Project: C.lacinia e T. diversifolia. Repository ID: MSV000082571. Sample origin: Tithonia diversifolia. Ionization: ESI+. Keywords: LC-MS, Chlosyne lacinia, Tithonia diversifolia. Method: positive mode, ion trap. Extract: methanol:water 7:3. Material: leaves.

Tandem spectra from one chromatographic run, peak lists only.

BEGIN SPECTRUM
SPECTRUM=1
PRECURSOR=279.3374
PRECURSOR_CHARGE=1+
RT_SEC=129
[223.1878,3] [219.1030,76]
[205.1491,19] [204.9213,16]
[204.1193,4] [201.1324,13]
[149.1180,100]
END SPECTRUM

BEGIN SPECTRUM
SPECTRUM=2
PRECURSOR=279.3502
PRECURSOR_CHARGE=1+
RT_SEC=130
[261.1129,5] [219.1427,100]
[205.1727,64] [204.8374,4]
[201.1072,3] [149.1035,78]
END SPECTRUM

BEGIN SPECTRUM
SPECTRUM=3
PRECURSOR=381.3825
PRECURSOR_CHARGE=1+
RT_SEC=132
[275.1832,31] [261.1588,100]
[247.1819,14] [243.1505,85]
[225.2096,27] [215.1537,36]
[201.1498,25] [197.2204,21]
[181.1451,27] [173.1560,13]
END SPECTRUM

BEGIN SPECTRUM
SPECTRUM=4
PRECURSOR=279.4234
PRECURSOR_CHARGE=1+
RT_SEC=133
[261.1861,9] [229.0544,5]
[223.2404,6] [219.1351,90]
[216.1480,3] [205.1186,51]
[201.1161,7] [167.1171,6]
[149.1288,100] [138.0863,5]
END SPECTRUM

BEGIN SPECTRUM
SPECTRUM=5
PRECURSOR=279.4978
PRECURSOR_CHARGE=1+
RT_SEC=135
[223.1529,5] [219.1390,100]
[205.1633,35] [201.0369,14]
[149.1151,71]
END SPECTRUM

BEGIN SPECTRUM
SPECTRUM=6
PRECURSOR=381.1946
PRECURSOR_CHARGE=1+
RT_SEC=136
[293.2065,20] [279.1878,16]
[275.2070,17] [261.1822,57]
[243.1948,100] [225.1620,32]
[215.1618,65] [201.1959,28]
[199.1562,27] [197.2041,46]
END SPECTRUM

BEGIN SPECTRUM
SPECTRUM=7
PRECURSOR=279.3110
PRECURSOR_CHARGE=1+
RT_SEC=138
[262.2364,6] [261.1767,5]
[219.1760,56] [205.1830,49]
[201.1346,26] [149.1120,100]
END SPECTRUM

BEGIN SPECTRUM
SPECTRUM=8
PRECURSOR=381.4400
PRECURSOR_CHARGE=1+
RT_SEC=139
[293.1779,19] [275.2181,24]
[261.1966,68] [243.1788,100]
[225.1131,28] [215.1902,51]
[197.2071,32] [187.2051,14]
[181.1130,16] [161.1986,14]
END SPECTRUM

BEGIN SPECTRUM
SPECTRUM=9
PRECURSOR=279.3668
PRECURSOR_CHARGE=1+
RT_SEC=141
[243.1556,3] [225.1795,3]
[219.1345,96] [205.1475,29]
[201.0941,17] [149.1070,100]
END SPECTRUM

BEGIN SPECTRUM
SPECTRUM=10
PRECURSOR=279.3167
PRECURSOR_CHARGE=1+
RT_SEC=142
[261.2639,5] [261.0659,4]
[243.1844,14] [223.1171,3]
[219.1270,69] [205.1355,48]
[201.1155,20] [195.1483,6]
[149.0926,100]
END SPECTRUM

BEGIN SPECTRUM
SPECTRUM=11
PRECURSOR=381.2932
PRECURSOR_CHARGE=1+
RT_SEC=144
[275.2087,28] [261.2089,100]
[243.1962,91] [225.1263,23]
[215.1579,62] [199.1950,20]
[197.1523,42] [181.1413,20]
[179.1908,16] [143.1875,13]
END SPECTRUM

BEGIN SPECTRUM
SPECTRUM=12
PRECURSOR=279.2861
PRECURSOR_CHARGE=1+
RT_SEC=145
[251.1798,3] [233.2405,8]
[223.2400,7] [219.9920,3]
[219.1163,36] [205.1246,32]
[201.1422,15] [191.2207,5]
[149.1081,100]
END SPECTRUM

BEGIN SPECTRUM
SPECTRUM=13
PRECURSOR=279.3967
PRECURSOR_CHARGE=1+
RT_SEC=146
[261.2296,4] [243.2708,9]
[219.1801,97] [205.1191,35]
[201.1228,14] [149.1352,100]
[127.0853,3]
END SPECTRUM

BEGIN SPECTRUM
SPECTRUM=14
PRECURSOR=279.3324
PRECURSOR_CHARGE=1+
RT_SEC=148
[261.2021,8] [219.0981,89]
[205.0883,43] [201.1365,29]
[149.0922,100]
END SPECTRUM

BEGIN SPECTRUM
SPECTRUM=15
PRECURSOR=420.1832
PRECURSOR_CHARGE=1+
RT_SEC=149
[295.1521,100] [277.2032,35]
[271.2790,21] [259.1452,83]
[253.1764,66] [241.1622,40]
[223.1743,20] [217.1644,37]
[149.0897,27] [145.1591,25]
END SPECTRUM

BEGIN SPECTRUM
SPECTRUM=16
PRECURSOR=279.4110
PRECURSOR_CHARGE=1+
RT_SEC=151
[243.1793,5] [219.1145,100]
[205.1402,41] [201.1299,11]
[181.0545,3] [149.1118,87]
END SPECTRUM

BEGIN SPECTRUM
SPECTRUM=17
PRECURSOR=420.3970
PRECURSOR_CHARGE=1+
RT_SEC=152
[295.1547,100] [277.1741,38]
[259.1569,61] [253.1648,24]
[241.1488,42] [235.2083,21]
[217.1331,37] [205.2077,18]
[163.1583,23] [145.1537,20]
END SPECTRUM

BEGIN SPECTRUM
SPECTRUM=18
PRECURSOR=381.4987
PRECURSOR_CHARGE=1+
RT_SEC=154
[275.2334,21] [261.1647,60]
[243.1371,100] [225.1598,39]
[215.1818,90] [205.1926,16]
[201.1370,29] [197.1682,18]
[179.2180,16] [169.1726,18]
END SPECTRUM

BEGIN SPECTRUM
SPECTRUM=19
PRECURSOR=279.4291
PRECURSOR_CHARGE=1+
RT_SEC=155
[261.2391,7] [219.1336,75]
[205.1830,39] [204.8596,9]
[201.0861,21] [149.1328,100]
END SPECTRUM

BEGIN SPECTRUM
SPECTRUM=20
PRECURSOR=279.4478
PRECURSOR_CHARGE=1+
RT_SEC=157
[261.1527,5] [223.1361,10]
[219.1286,100] [205.0857,44]
[201.0981,8] [149.1313,87]
END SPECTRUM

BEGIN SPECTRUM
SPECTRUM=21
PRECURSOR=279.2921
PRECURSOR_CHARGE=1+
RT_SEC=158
[261.1197,5] [223.1630,4]
[219.1456,71] [205.1407,36]
[201.1435,10] [191.1950,6]
[149.0619,100]
END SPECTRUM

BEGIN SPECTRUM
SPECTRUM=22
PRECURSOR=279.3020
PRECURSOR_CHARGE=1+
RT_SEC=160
[263.0232,7] [223.1744,5]
[219.1073,85] [217.1795,4]
[205.1193,64] [204.7749,7]
[201.0536,12] [159.0543,5]
[149.1428,100]
END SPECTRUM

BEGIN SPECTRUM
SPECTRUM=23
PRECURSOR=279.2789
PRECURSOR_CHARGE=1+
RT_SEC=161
[261.0778,4] [223.1792,4]
[221.0259,4] [219.1373,100]
[205.1129,32] [201.1089,20]
[149.1064,72] [147.0232,3]
END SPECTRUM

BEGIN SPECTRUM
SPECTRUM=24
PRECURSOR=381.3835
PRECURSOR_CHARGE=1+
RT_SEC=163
[293.2101,20] [279.1643,26]
[275.2007,41] [261.2053,98]
[243.1518,100] [225.1569,36]
[215.2033,78] [197.1648,45]
[181.1616,47] [161.1689,18]
END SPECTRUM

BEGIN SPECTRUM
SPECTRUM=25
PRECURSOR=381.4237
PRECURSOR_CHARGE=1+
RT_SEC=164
[275.1663,40] [261.1744,63]
[247.2629,14] [243.1908,100]
[225.1819,20] [215.1744,72]
[199.1956,16] [197.1141,26]
[187.2015,13] [181.1658,33]
END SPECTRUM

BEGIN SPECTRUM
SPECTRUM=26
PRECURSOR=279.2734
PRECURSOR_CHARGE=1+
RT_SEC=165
[261.1231,4] [219.1242,79]
[205.1070,59] [200.9908,5]
[149.0962,100]
END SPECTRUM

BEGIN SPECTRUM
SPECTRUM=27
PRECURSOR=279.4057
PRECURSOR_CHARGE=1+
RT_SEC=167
[261.2524,6] [223.1527,5]
[219.1151,99] [205.1054,64]
[201.0912,8] [149.0949,100]
END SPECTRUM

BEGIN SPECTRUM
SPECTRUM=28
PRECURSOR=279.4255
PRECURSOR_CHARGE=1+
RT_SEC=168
[251.2109,4] [243.0999,5]
[237.2107,3] [219.1231,93]
[205.1305,18] [191.2264,4]
[149.1127,100]
END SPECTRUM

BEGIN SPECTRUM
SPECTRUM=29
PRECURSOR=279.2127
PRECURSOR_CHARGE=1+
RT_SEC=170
[263.2228,7] [261.2137,4]
[223.1745,8] [219.1278,100]
[215.1795,3] [205.1794,47]
[201.1403,19] [149.1364,58]
END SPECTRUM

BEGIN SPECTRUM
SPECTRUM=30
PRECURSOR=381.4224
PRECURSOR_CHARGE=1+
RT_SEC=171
[275.1754,31] [261.1593,80]
[247.2280,21] [243.1526,100]
[225.1027,29] [215.1782,74]
[201.1772,28] [199.1833,20]
[197.2057,34] [181.1623,35]
END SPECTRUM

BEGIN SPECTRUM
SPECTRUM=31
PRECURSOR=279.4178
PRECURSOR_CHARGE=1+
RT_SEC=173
[261.1959,8] [237.0544,5]
[233.1796,3] [223.1763,12]
[219.1228,100] [205.1133,55]
[201.0808,9] [149.1148,95]
END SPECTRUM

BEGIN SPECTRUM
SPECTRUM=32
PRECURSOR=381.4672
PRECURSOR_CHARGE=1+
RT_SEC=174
[279.1735,25] [275.1687,64]
[261.1862,74] [243.1601,100]
[225.1801,39] [215.1973,80]
[197.2198,56] [187.2144,29]
[181.1992,36] [161.1418,28]
END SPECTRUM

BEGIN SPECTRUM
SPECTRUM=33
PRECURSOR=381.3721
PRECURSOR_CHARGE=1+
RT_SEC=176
[293.2026,26] [275.2236,34]
[261.1747,100] [243.1653,97]
[225.1187,42] [215.1612,67]
[201.1755,37] [197.1763,58]
[181.1767,39] [169.1999,28]
END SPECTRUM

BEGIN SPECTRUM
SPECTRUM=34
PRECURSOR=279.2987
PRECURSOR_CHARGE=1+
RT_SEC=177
[219.1325,98] [205.1033,48]
[204.2202,3] [201.1685,20]
[193.1796,3] [149.1103,100]
END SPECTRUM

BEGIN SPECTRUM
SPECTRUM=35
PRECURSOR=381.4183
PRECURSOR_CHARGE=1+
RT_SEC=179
[275.1420,21] [261.1879,56]
[243.1816,100] [225.1812,36]
[215.1796,79] [199.1609,19]
[197.1292,42] [187.2313,22]
[181.1625,17] [169.1895,17]
END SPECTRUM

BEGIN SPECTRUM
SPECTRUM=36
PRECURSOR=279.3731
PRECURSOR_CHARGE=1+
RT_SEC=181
[262.2418,3] [261.2419,4]
[233.1482,6] [219.1062,77]
[217.0232,4] [205.1490,49]
[201.1931,9] [149.0997,100]
END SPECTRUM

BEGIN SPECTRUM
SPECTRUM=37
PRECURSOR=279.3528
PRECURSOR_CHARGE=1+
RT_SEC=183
[261.2599,7] [260.2422,4]
[223.1297,3] [219.1236,85]
[205.1489,59] [201.1324,7]
[149.1234,100]
END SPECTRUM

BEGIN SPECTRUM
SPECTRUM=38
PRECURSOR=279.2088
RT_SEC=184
[219.1076,89] [205.1589,35]
[201.1544,14] [149.1474,100]
END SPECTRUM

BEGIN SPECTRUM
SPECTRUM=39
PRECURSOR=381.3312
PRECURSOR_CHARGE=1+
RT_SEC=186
[293.2378,18] [275.1902,28]
[261.1768,100] [243.2054,99]
[225.2047,52] [215.1642,91]
[201.1947,26] [199.1529,23]
[197.2092,55] [181.1642,38]
END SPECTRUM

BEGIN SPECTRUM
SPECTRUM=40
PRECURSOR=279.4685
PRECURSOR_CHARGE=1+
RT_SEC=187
[261.2353,4] [251.3045,3]
[223.1233,3] [219.1058,89]
[205.1079,36] [201.1559,12]
[149.1090,100]
END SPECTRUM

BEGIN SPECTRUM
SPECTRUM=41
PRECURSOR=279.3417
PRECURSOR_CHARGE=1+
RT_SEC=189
[261.1680,4] [247.1396,12]
[233.2420,7] [219.1482,100]
[205.1216,35] [201.1145,9]
[179.1607,4] [149.1417,86]
END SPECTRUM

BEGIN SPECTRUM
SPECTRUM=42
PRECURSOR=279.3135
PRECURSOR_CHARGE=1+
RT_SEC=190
[223.1842,6] [219.1752,74]
[215.1484,7] [205.1219,59]
[201.0557,21] [149.1018,100]
END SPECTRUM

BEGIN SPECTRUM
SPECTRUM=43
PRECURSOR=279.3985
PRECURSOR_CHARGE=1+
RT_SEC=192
[261.0980,5] [247.0545,4]
[223.1794,8] [219.1425,79]
[205.1124,62] [201.1297,15]
[191.2107,4] [149.1227,100]
END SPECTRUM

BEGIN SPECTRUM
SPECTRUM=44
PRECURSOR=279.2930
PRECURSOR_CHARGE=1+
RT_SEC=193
[261.1776,5] [219.1364,100]
[205.1265,49] [201.1363,10]
[172.2106,6] [149.1420,84]
END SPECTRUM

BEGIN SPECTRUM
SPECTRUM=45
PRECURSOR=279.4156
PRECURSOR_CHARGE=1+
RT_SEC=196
[243.1548,8] [219.1015,66]
[205.1552,55] [201.0462,10]
[167.1482,4] [149.0804,100]
END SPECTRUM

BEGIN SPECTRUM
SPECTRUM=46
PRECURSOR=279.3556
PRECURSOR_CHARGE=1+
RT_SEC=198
[219.1497,83] [205.1511,36]
[204.2129,3] [201.1781,23]
[149.1273,100]
END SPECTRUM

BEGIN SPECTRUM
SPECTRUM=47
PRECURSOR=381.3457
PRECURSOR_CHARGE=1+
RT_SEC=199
[275.1782,37] [261.2103,57]
[243.1642,100] [215.1979,58]
[201.1755,36] [199.1445,19]
[197.1697,44] [187.1832,28]
[181.2029,26] [173.2042,22]
END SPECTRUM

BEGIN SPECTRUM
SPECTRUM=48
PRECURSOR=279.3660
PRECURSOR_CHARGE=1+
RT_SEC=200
[261.2734,3] [223.0626,11]
[221.1171,3] [219.0941,87]
[205.1047,41] [201.0582,16]
[150.1171,4] [149.0976,100]
END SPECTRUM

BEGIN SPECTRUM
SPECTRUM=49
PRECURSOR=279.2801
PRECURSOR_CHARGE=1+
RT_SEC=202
[261.2640,4] [223.1272,6]
[219.1142,89] [205.0806,55]
[201.1193,25] [149.0964,100]
END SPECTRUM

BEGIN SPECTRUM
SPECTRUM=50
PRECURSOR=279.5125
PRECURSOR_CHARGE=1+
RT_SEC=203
[247.2269,5] [223.2255,5]
[222.9587,5] [219.1159,100]
[215.1789,5] [205.1043,57]
[204.7821,6] [201.1146,13]
[187.2020,4] [149.1283,91]
END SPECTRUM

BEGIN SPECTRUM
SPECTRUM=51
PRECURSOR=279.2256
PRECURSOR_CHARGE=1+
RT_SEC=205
[260.2117,3] [243.1721,6]
[235.1483,4] [233.2108,4]
[219.1611,72] [217.1527,4]
[205.1590,75] [201.1679,11]
[175.1365,4] [149.1479,100]
END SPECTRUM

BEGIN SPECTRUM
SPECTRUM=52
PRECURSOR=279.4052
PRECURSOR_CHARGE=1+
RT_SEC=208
[219.1499,100] [205.1634,65]
[201.0321,4] [149.1171,74]
END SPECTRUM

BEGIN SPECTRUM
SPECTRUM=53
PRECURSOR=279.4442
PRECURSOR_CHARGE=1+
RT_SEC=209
[261.2064,6] [219.1267,83]
[205.1056,58] [201.1021,13]
[149.1067,100]
END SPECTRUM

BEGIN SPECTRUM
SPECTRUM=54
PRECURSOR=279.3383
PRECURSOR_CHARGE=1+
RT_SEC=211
[233.1468,13] [223.1736,5]
[219.1206,60] [205.1622,43]
[201.1772,21] [187.1795,6]
[173.1741,6] [167.1592,11]
[149.1353,100]
END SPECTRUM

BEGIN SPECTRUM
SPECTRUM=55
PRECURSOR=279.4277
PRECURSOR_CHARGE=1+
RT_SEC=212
[219.1060,93] [205.1483,44]
[204.8363,5] [201.1985,15]
[195.2108,4] [191.1708,10]
[149.1120,100]
END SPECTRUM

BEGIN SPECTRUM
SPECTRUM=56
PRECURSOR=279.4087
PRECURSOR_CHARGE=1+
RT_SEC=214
[261.1892,11] [251.2156,4]
[243.1790,3] [223.0884,6]
[219.1420,48] [205.1391,32]
[201.1720,7] [169.1168,5]
[149.1383,100] [93.1171,5]
END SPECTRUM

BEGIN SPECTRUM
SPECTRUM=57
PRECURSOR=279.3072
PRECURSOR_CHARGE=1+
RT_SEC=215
[261.2404,4] [219.1147,100]
[215.1729,4] [205.1263,26]
[201.0869,12] [191.1680,5]
[149.1126,56]
END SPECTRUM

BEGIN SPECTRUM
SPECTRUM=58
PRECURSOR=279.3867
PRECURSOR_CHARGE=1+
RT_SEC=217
[261.1035,6] [233.1614,4]
[223.1392,7] [219.1078,95]
[205.0326,50] [204.2282,4]
[201.1161,22] [179.1143,5]
[173.1627,6] [149.1384,100]
END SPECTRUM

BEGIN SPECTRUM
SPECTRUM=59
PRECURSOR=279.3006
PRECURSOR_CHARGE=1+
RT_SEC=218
[251.2887,4] [243.1555,7]
[219.1468,100] [205.1393,44]
[201.0910,10] [191.1894,5]
[149.0931,91]
END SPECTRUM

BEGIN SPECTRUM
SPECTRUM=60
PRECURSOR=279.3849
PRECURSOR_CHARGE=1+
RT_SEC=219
[261.2203,4] [235.0855,5]
[219.1434,100] [205.1011,24]
[201.1339,31] [187.2035,8]
[167.1482,4] [161.2106,8]
[157.1797,5] [149.1276,56]
END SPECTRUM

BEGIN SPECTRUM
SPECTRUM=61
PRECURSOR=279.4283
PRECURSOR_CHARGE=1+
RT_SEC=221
[261.2062,5] [243.0961,9]
[219.1213,88] [205.1692,60]
[201.1007,5] [183.1795,5]
[149.1348,100]
END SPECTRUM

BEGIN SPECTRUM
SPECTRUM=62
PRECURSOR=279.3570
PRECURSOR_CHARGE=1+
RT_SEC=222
[261.1212,4] [243.1563,4]
[219.1472,100] [205.1174,38]
[204.8631,7] [203.1481,3]
[201.1018,6] [167.0932,4]
[149.0925,75] [94.0858,3]
END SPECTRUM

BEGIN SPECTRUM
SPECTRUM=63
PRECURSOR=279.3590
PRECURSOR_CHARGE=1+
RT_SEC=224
[235.0852,3] [233.1794,3]
[219.1376,96] [205.1515,47]
[204.8497,7] [201.0946,13]
[149.1111,100]
END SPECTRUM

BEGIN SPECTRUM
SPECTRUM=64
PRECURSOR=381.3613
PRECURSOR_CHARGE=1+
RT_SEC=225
[279.2083,37] [275.2283,54]
[261.1761,80] [243.1707,100]
[225.1436,40] [215.1747,66]
[201.1812,56] [199.1878,29]
[197.1973,48] [181.1320,42]
END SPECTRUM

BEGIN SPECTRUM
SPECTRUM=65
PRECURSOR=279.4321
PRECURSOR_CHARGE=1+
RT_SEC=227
[237.1480,3] [219.1560,100]
[215.1831,6] [205.1263,37]
[201.0000,6] [149.1249,84]
END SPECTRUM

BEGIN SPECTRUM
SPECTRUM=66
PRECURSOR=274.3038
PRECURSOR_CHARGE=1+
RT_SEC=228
[256.1984,100] [255.2408,17]
[233.1169,6] [228.1931,60]
[189.2421,7] [159.1865,42]
[134.1571,67]
END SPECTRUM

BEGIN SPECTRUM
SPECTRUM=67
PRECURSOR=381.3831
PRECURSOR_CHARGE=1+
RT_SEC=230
[293.1854,19] [275.1788,32]
[261.1652,92] [243.1899,100]
[225.1794,44] [215.2092,61]
[201.1823,20] [199.1277,25]
[197.1975,36] [181.1389,44]
END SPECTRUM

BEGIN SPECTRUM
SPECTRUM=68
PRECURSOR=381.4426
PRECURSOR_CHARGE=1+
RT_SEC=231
[279.1978,11] [275.2290,27]
[261.2109,89] [243.1745,100]
[225.1927,29] [215.1757,43]
[201.1153,14] [197.1622,20]
[187.1299,13] [181.1527,19]
END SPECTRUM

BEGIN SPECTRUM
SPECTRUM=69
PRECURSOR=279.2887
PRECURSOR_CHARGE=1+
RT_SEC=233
[261.2513,9] [243.2036,7]
[223.0858,8] [222.2421,3]
[219.1133,100] [205.1353,56]
[201.1657,19] [149.0997,100]
END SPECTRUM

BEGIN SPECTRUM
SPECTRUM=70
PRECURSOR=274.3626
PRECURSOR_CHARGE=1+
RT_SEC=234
[256.1942,100] [255.2339,9]
[228.2006,44] [173.1481,4]
[159.1750,45] [141.1498,16]
[134.1522,76]
END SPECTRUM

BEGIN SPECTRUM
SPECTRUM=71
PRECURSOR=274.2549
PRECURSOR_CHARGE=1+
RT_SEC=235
[256.1866,96] [255.2057,6]
[228.1517,74] [159.1821,40]
[153.0544,3] [141.1824,28]
[134.1461,100]
END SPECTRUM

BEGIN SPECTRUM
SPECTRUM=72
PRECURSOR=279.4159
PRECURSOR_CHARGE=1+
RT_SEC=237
[262.0717,5] [261.1776,15]
[223.2068,7] [219.0971,100]
[205.1474,46] [201.1328,11]
[167.0233,5] [149.1019,96]
END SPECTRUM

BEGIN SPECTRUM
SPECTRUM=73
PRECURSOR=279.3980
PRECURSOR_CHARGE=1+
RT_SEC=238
[261.1458,9] [233.1896,4]
[221.2734,4] [219.1187,100]
[205.1642,51] [201.1640,17]
[191.1684,9] [167.0544,10]
[149.1058,69]
END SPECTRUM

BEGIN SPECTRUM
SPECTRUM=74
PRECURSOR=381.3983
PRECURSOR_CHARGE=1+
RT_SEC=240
[293.2034,22] [261.1829,76]
[243.1668,100] [225.1777,37]
[215.1764,46] [201.1745,18]
[199.2012,20] [197.1839,21]
[181.1613,23] [179.1398,22]
END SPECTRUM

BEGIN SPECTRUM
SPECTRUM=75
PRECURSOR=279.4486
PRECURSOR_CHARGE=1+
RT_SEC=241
[261.1872,14] [223.1680,5]
[219.1398,100] [205.1634,33]
[201.1530,27] [191.1795,6]
[187.2232,4] [149.0954,89]
END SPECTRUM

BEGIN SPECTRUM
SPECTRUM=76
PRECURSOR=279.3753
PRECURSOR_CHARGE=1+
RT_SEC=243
[219.1167,100] [205.1454,37]
[149.1210,95]
END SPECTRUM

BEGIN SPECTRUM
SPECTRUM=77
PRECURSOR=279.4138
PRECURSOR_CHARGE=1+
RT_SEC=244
[261.2195,5] [246.9918,9]
[219.1525,86] [215.1882,4]
[207.0853,3] [205.1622,36]
[201.1137,24] [173.1481,6]
[167.1171,3] [149.1006,100]
END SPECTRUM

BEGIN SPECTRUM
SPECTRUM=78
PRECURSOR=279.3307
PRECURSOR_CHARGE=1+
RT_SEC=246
[261.1711,9] [243.1171,5]
[223.2308,4] [219.1585,65]
[205.1232,48] [203.1171,5]
[201.0862,16] [187.1404,3]
[149.1054,100]
END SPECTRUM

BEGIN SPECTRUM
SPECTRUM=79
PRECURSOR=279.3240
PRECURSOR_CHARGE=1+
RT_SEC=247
[261.1400,7] [223.2634,7]
[219.1364,79] [217.1481,5]
[205.1148,34] [201.0599,9]
[191.1168,4] [149.1293,100]
END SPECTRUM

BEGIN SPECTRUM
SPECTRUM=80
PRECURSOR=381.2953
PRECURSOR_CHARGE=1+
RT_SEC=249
[275.1738,28] [261.1862,67]
[243.1641,100] [225.1454,22]
[215.1244,46] [197.1725,28]
[181.2021,21] [179.1164,19]
[169.1651,21] [157.1237,15]
END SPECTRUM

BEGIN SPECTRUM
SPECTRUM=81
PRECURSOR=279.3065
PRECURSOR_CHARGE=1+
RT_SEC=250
[261.0888,7] [233.2420,7]
[222.9959,4] [220.2735,6]
[219.1137,100] [205.1025,53]
[201.2046,6] [191.1216,13]
[183.1795,5] [149.1286,88]
END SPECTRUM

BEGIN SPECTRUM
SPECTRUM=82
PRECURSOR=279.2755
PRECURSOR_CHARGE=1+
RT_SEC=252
[223.1846,8] [220.1481,5]
[219.1314,77] [205.1292,38]
[201.1594,18] [191.1718,7]
[149.1319,100]
END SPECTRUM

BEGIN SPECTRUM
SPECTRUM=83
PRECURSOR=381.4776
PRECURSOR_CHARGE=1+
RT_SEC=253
[293.2041,13] [275.1609,31]
[261.2109,66] [243.1578,100]
[225.1654,21] [215.1810,62]
[201.1751,12] [197.1431,26]
[181.1693,32] [163.1447,12]
END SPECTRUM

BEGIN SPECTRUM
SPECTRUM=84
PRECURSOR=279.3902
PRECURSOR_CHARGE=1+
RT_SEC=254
[261.1545,4] [243.1170,3]
[233.1793,5] [219.1126,56]
[205.1348,35] [201.0578,7]
[149.1361,100]
END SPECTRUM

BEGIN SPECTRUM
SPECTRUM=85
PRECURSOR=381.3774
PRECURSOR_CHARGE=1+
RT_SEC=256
[363.2707,17] [293.1595,17]
[275.2284,27] [261.1931,86]
[243.1709,100] [225.1602,61]
[215.1805,69] [197.1976,28]
[181.1749,25] [173.1879,17]
END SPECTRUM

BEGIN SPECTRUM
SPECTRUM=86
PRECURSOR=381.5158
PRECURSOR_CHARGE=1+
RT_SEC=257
[275.1696,43] [261.1904,69]
[243.1599,100] [225.1737,55]
[215.1638,80] [199.2290,19]
[197.1888,35] [187.2111,22]
[181.1606,31] [169.2124,19]
END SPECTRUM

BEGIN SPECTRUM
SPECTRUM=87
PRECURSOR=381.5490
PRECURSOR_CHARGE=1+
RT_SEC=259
[275.1794,31] [261.1652,94]
[243.2144,100] [233.1410,21]
[225.1127,28] [215.2074,40]
[199.1957,31] [197.1224,44]
[181.1492,30] [179.2079,16]
END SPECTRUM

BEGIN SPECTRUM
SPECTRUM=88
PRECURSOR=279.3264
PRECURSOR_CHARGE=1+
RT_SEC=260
[237.0544,3] [225.2420,3]
[223.0793,5] [219.1258,100]
[205.0913,41] [201.0914,18]
[155.1172,3] [149.1380,99]
END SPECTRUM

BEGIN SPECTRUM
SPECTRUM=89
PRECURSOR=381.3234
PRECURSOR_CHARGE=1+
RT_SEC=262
[293.1638,13] [279.2260,15]
[275.2235,25] [261.2017,66]
[243.1580,100] [225.1550,30]
[215.1580,38] [199.1969,18]
[197.1568,38] [181.1652,19]
END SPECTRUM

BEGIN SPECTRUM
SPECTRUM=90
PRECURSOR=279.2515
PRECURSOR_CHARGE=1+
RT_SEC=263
[224.2420,4] [223.0960,4]
[219.1091,76] [205.1188,35]
[204.1243,6] [201.1769,6]
[179.0582,11] [169.2106,4]
[149.1062,100]
END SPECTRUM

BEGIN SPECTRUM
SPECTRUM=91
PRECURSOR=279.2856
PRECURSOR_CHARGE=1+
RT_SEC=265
[223.0235,3] [221.1170,4]
[219.1302,77] [205.0766,45]
[201.1329,19] [183.0546,4]
[173.1795,4] [149.1296,100]
END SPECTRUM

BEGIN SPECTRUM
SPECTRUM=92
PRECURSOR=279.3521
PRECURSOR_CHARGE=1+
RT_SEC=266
[219.1145,100] [217.1483,7]
[215.1794,4] [205.1379,35]
[201.0432,16] [197.1794,4]
[159.1481,5] [149.1474,94]
END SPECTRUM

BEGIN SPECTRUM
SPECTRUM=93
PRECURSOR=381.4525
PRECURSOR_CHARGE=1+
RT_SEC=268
[293.2750,24] [275.2076,27]
[261.1814,48] [243.1818,100]
[225.1923,27] [215.1820,64]
[199.1445,18] [197.1876,35]
[187.2228,23] [181.2124,29]
END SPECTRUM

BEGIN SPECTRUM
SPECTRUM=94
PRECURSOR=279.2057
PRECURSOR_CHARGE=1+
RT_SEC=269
[261.1751,10] [243.1484,5]
[219.1297,64] [215.1483,5]
[205.2438,4] [205.1146,41]
[204.7574,4] [201.1101,9]
[167.0064,11] [149.1094,100]
END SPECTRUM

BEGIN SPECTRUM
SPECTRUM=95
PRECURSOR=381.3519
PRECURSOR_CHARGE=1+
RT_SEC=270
[279.2053,14] [275.1949,25]
[261.1866,72] [243.2066,100]
[225.1176,32] [215.1795,63]
[201.1376,23] [197.1716,40]
[187.2092,25] [181.1269,22]
END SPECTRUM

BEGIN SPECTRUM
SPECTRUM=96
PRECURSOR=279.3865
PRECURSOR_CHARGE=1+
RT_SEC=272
[219.1032,100] [205.1509,35]
[201.1282,10] [149.1100,84]
END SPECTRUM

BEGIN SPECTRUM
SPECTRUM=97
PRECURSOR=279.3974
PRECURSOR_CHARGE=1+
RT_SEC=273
[263.1665,7] [233.2107,4]
[219.2575,7] [219.1087,69]
[205.1166,35] [201.1007,18]
[149.1151,100]
END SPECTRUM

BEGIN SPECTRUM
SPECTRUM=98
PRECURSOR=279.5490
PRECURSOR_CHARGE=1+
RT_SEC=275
[261.1647,4] [223.1335,7]
[219.1253,56] [205.1554,48]
[203.1169,4] [201.1011,13]
[199.1171,4] [149.1121,100]
END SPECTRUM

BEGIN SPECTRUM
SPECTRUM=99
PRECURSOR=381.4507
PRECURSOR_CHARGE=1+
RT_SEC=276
[275.2223,33] [261.1845,86]
[243.1675,100] [233.1790,24]
[225.1513,35] [215.2009,53]
[199.1485,35] [197.1539,45]
[181.1937,40] [163.2068,15]
END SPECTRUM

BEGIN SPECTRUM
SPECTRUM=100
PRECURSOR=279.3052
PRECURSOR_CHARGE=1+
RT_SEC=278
[261.1413,7] [219.1245,92]
[205.1152,76] [203.0545,3]
[201.1185,18] [191.0503,7]
[149.1087,100]
END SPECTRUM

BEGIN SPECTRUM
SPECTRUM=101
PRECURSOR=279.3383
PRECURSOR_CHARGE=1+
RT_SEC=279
[261.1985,6] [247.2420,3]
[223.1144,4] [219.1080,87]
[215.1376,4] [205.1436,16]
[201.0863,12] [173.1461,5]
[149.1143,100]
END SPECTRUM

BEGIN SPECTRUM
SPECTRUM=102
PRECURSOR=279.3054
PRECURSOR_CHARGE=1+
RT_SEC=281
[261.2565,8] [243.2886,5]
[223.1185,4] [219.1091,81]
[205.1158,33] [201.0691,13]
[149.1171,100]
END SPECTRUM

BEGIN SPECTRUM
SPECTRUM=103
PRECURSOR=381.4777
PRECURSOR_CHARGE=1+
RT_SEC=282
[293.3028,26] [275.1910,29]
[261.1432,81] [243.1657,100]
[225.1393,24] [215.2117,74]
[199.1360,25] [197.1773,32]
[187.2043,18] [181.1841,34]
END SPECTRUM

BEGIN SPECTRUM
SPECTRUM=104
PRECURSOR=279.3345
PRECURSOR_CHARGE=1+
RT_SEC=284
[243.1102,6] [237.1169,6]
[220.1516,5] [219.1451,96]
[205.1284,52] [201.1281,23]
[191.0622,6] [149.1505,100]
END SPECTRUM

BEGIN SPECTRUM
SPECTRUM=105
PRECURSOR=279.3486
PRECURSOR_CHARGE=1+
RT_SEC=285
[260.2736,5] [243.2107,7]
[233.2265,5] [225.1481,10]
[223.2217,12] [219.1226,100]
[205.1101,42] [201.1701,22]
[149.1213,77]
END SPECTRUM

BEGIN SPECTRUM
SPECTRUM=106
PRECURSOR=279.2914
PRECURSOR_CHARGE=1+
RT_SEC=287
[261.2176,3] [233.0265,6]
[223.1642,9] [219.1268,100]
[215.0864,3] [205.1369,65]
[201.1108,23] [165.2108,5]
[149.0986,96]
END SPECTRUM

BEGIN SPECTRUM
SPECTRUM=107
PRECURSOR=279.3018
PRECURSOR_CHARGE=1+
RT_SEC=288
[261.2363,3] [251.0857,3]
[243.1371,5] [223.0856,3]
[219.1226,78] [205.1302,44]
[201.1499,16] [149.1329,100]
END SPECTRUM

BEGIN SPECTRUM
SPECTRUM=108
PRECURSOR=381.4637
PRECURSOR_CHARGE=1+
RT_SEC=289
[275.1839,20] [261.1757,74]
[247.2548,15] [243.1696,100]
[225.1675,37] [215.2301,51]
[201.2156,22] [197.1410,41]
[181.1609,34] [179.1020,14]
END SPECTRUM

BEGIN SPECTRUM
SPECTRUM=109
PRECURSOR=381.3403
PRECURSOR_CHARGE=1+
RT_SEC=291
[293.1998,16] [275.2124,33]
[261.1866,65] [243.1026,100]
[225.1629,29] [215.1924,75]
[197.1975,41] [181.1694,30]
[179.1172,13] [173.1726,13]
END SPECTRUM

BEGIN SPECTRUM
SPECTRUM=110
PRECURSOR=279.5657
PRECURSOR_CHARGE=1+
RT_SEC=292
[235.2902,4] [223.2733,4]
[219.1391,75] [205.1211,62]
[201.1113,10] [149.0937,100]
END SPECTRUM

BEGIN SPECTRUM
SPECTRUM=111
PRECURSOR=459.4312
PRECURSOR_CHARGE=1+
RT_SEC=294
[441.2735,35] [423.2370,31]
[319.3029,13] [266.9708,12]
[249.1369,99] [231.1139,41]
[211.2197,14] [193.2212,100]
[175.2106,42] [137.1228,14]
END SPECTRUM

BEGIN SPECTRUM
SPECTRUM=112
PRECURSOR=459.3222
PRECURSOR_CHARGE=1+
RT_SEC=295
[441.2766,35] [423.2809,20]
[385.2686,6] [319.2809,13]
[267.0939,4] [249.1269,100]
[231.1800,19] [209.1482,5]
[193.2362,95] [179.1743,5]
END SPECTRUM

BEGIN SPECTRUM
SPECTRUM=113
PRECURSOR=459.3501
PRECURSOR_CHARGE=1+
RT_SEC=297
[441.2495,36] [423.2801,18]
[405.2315,8] [367.2315,9]
[301.2650,11] [249.1224,80]
[243.1483,4] [231.1033,14]
[193.2272,100] [175.2062,32]
END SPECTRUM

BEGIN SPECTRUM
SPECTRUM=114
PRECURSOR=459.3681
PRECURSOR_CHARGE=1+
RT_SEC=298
[441.2472,27] [405.2477,13]
[367.2337,10] [319.3586,11]
[249.1207,83] [235.2451,10]
[231.0919,27] [211.1817,11]
[193.2330,100] [175.1833,54]
END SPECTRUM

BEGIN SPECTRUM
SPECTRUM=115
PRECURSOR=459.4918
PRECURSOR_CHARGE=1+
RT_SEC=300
[441.2579,46] [423.2350,9]
[385.2035,8] [277.2285,5]
[249.1594,64] [248.8171,6]
[231.1066,25] [193.2441,100]
[175.2099,36] [171.1765,5]
END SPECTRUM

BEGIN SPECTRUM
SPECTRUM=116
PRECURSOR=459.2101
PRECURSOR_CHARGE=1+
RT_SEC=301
[441.3100,32] [423.2822,12]
[385.1639,5] [249.0854,63]
[231.0519,17] [217.1486,5]
[213.0233,6] [193.2176,100]
[175.1795,45] [137.1526,8]
END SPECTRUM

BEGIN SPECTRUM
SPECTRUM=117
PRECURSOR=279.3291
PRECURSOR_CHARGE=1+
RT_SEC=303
[261.1429,8] [219.1126,67]
[215.1794,4] [205.1165,42]
[201.0973,11] [191.0232,4]
[149.0961,100] [147.0233,4]
END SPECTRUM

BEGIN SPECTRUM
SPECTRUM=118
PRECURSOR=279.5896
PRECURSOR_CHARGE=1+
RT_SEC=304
[261.1799,8] [233.1288,8]
[223.1991,3] [219.1034,85]
[205.1546,33] [201.1367,22]
[197.1489,6] [149.1130,100]
END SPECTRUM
